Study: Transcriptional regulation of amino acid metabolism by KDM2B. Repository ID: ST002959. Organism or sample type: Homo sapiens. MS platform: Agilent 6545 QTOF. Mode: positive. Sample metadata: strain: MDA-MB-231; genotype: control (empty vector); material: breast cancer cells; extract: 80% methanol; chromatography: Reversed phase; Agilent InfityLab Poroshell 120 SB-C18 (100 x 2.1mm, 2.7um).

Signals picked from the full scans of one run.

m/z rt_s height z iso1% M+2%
153.138 929 1.7e5 - - -
83.086 930 1.9e5 - - -
113.060 930 1.8e5 - - -
312.325 931 6.9e5 - - -
269.210 931 4.9e5 - - -
471.107 931 2.8e5 1 32 -
272.294 931 2.0e5 - - -
215.182 931 8.4e5 - - -
101.096 931 2.3e5 - - -
314.268 931 1.9e5 - - -
139.111 931 1.8e5 - - -
297.289 932 1.4e6 1 20 -
267.267 932 3.1e5 - - -
197.190 932 2.2e5 - - -
286.236 933 9.2e5 1 25 -
311.305 933 6.4e5 - - -
532.473 933 3.0e5 - - -
324.216 933 1.1e6 - - -
319.914 933 2.9e5 - - -
301.139 933 1.7e5 - - -
323.232 934 1.3e6 - - -
219.047 934 6.5e5 - - -
135.080 934 4.5e5 - - -
352.247 934 1.9e5 - - -
205.085 935 1.4e6 - - -
211.180 935 2.4e5 - - -
362.253 935 2.3e5 - - -
244.227 936 1.1e6 1 17 -
288.252 936 1.0e6 1 22 -
290.231 936 9.0e5 - - -
118.086 936 2.6e5 - - -
386.232 936 2.5e5 1 29 -
446.437 936 4.3e5 - - -
417.347 936 2.2e5 - - -
425.380 936 1.9e5 - - -
207.174 937 2.7e5 - - -
260.221 937 2.6e5 - - -
237.077 937 2.0e5 - - -
163.111 938 9.4e5 - - -
264.195 938 6.5e5 - - -
366.263 938 3.9e5 - - -
274.273 938 3.4e5 1 26 -
117.091 938 2.7e5 - - -
380.241 938 2.3e5 - - -
373.376 938 2.2e5 - - -
203.143 938 2.2e5 - - -
391.153 938 2.2e5 - - -
397.097 938 2.0e5 - - -
284.258 938 2.0e5 - - -
393.098 938 1.8e5 - - -
167.154 938 1.8e5 - - -
368.242 938 1.7e5 - - -
325.320 938 7.2e5 - - -
251.138 938 3.4e5 - - -
270.242 938 2.0e5 - - -
269.247 939 9.1e5 - - -
286.273 939 5.1e5 - - -
182.023 939 2.5e5 - - -
507.143 940 3.3e5 - - -
335.232 941 3.8e5 - - -
303.206 941 3.8e5 - - -
395.404 941 2.7e5 - - -
274.237 942 4.1e5 - - -
257.210 942 3.8e5 - - -
326.323 942 2.0e5 - - -
432.450 943 2.1e5 - - -
288.216 944 8.9e5 - - -
284.294 944 4.3e5 - - -
330.262 944 4.3e5 - - -
163.132 944 2.6e5 - - -
112.112 944 2.2e5 - - -
221.189 944 1.9e5 - - -
167.106 944 1.7e5 - - -
310.914 945 1.2e6 1 10 -
261.184 945 5.5e5 - - -
156.952 945 3.9e5 - - -
94.065 945 3.4e5 - - -
461.077 945 3.1e5 - - -
295.927 945 1.9e5 - - -
100.932 945 1.7e5 - - -
154.955 946 1.3e6 - - -
385.385 946 5.7e5 - - -
280.210 946 3.4e5 - - -
346.258 946 2.2e5 - - -
404.301 946 2.0e5 - - -
181.038 947 6.4e5 - - -
339.335 947 3.5e5 - - -
453.367 947 2.0e5 - - -
360.274 947 2.0e5 - - -
275.106 947 2.8e5 - - -
478.336 947 1.8e5 - - -
163.111 948 5.8e5 1 14 -
281.247 948 3.8e5 1 28 -
233.153 948 2.2e5 - - -
101.096 948 2.1e5 - - -
391.131 949 1.4e6 1 21 -
364.294 949 9.5e5 1 20 -
446.438 949 5.1e5 - - -
308.232 949 4.4e5 - - -
378.274 949 4.4e5 - - -
322.248 949 3.9e5 - - -
289.191 949 3.6e5 - - -
203.142 949 2.6e5 - - -
248.200 949 2.3e5 - - -
383.150 949 1.9e5 - - -
350.279 949 1.8e5 - - -
316.311 949 8.4e5 - - -
236.200 949 8.3e5 - - -
369.135 949 6.7e5 1 19 -
181.049 949 5.7e5 - - -
337.108 949 4.4e5 - - -
351.124 949 3.4e5 - - -
382.315 950 4.8e5 1 28 -
395.399 950 4.4e5 - - -
286.237 950 1.8e5 - - -
234.133 950 1.7e5 - - -
315.195 951 9.2e5 - - -
313.142 951 8.8e5 - - -
281.294 951 4.5e5 - - -
385.133 951 3.0e5 - - -
334.221 951 2.6e5 - - -
394.134 951 2.3e5 - - -
266.211 952 2.8e5 - - -
297.241 953 7.1e5 - - -
276.216 953 3.9e5 - - -
287.888 953 2.1e5 - - -
257.210 953 5.3e5 - - -
426.341 953 4.9e5 - - -
239.200 953 4.2e5 - - -
314.268 953 3.6e5 - - -
97.065 953 3.4e5 - - -
251.200 953 3.2e5 - - -
267.267 953 3.1e5 - - -
273.205 954 4.2e5 - - -
342.300 954 1.9e5 - - -
169.085 956 2.9e5 - - -
339.335 956 2.8e5 - - -
163.132 956 2.4e5 - - -
101.060 956 2.1e5 - - -
252.159 956 2.0e5 - - -
470.368 956 4.3e5 - - -
348.273 956 3.1e5 - - -
326.377 957 1.2e6 1 20 -
225.221 957 1.0e6 - - -
446.416 957 6.1e5 - - -
357.171 957 3.5e5 - - -
514.450 957 2.6e5 - - -
359.257 957 2.3e5 - - -
358.294 957 2.0e5 - - -
217.194 957 2.0e5 - - -
256.226 958 1.2e6 - - -
181.038 958 6.8e5 - - -
270.242 958 4.0e5 - - -
117.091 958 2.3e5 - - -
233.189 958 2.6e5 - - -
311.304 958 2.1e5 - - -
101.096 958 1.7e5 - - -
302.232 959 1.3e6 - - -
389.111 959 4.9e5 - - -
300.885 959 2.6e5 - - -
193.195 959 2.4e5 - - -
406.137 959 2.3e5 - - -
334.221 959 2.1e5 - - -
167.106 959 1.7e5 - - -
360.361 960 1.3e6 - - -
339.263 960 8.0e5 1 30 -
330.335 960 6.0e5 - - -
558.469 960 2.5e5 - - -
308.919 960 1.9e5 - - -
344.315 962 3.5e5 - - -
303.206 962 9.0e5 - - -
350.340 962 6.4e5 1 25 -
197.153 962 1.7e5 - - -
281.247 963 5.5e5 1 25 -
299.257 963 5.3e5 - - -
167.154 963 1.9e5 - - -
278.888 964 7.9e5 - - -
273.205 964 2.1e5 - - -
139.042 964 2.0e5 - - -
287.221 964 1.8e5 - - -
602.445 964 1.8e5 - - -
297.289 964 9.1e5 - - -
441.132 964 8.5e5 1 35 -
236.200 964 3.8e5 - - -
330.262 964 3.8e5 - - -
362.289 964 2.9e5 - - -
373.365 965 2.1e5 - - -
267.242 966 9.6e5 - - -
361.313 966 2.6e5 - - -
290.268 967 6.4e5 - - -
346.331 967 4.0e5 - - -
237.148 967 2.6e5 - - -
107.049 967 1.1e6 - - -
364.258 967 5.4e5 - - -
262.915 967 2.4e5 - - -
373.377 967 2.3e5 - - -
317.303 967 1.9e5 - - -
220.177 968 1.2e6 - - -
341.182 968 8.6e5 1 17 -
294.941 968 3.0e5 - - -
